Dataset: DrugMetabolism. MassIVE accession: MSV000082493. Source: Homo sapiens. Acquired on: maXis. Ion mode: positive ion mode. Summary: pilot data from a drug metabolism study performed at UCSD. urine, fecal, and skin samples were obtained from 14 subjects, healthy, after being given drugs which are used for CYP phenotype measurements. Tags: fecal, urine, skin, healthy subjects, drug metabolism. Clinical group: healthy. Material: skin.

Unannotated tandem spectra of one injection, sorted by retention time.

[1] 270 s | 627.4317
# ++++ >70%
227.1996
# ++ 10-30%
133.0833	228.2026	627.4337
# + <10%
145.0837	177.1111	189.1104

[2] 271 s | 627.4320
# ++++ >70%
227.1998
# ++ 10-30%
133.0833	228.2033	627.4296
# + <10%
89.0549	177.1104	624.6992	625.0333	625.3740

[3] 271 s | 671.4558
# ++++ >70%
227.1998
# ++ 10-30%
133.0826	177.1105	228.2028	668.7255	669.0589	669.3989	671.4578
# + <10%
89.0550	189.1077	669.7267

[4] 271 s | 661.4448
# ++++ >70%
661.4501
# ++ 10-30%
89.0544	133.0833	177.1120
# + <10%
85.0958	121.0629	124.0785	146.0907	155.0953	190.1180	199.1240	212.1326	221.1363	232.1344	247.2047	291.2281	451.2295	659.3743

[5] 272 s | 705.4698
# ++++ >70%
365.1358
# +++ 30-70%
705.4743
# ++ 10-30%
366.1395
# + <10%
133.0830

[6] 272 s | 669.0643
# ++++ >70%
669.0580
# ++ 10-30%
133.0819	177.1084	227.2001	666.7208	667.0679	667.4013
# + <10%
89.0541	144.0756	146.0899	166.0879	188.1031	210.1140	221.1379	243.1499	254.1437	291.2291	311.2153

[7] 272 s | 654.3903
# ++++ >70%
654.3853
# ++ 10-30%
133.0828	177.1108	651.4178	652.0430	652.3935	652.7242
# + <10%
89.0553	144.0719	155.0959	165.0896	166.0903	188.1010	221.1365	247.2081	365.1397	451.2360	650.4125

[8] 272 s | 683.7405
# ++++ >70%
683.7343
# ++ 10-30%
89.0554	133.0827	177.1104	309.2802	338.1094	365.1349	366.1445	665.4810	680.4619	681.3965	681.4340	681.7496	682.0764
# + <10%
166.0901	221.1387	247.2081	680.4211

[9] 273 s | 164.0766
# ++++ >70%
105.0292
# +++ 30-70%
164.0764
# + <10%
106.0329

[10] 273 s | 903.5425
# ++++ >70%
903.5388
# ++ 10-30%
901.0608	901.5627
# + <10%
89.0551	131.0669	133.0826	175.0952	177.1106	188.1012	221.1375	247.2049	265.1683	291.2318	727.4332	870.5394	893.0537	899.5767	900.5303

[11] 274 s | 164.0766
# ++++ >70%
105.0291
# +++ 30-70%
164.0764
# ++ 10-30%
106.0331

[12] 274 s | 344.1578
# ++++ >70%
163.0733
# ++ 10-30%
105.0294	164.0766
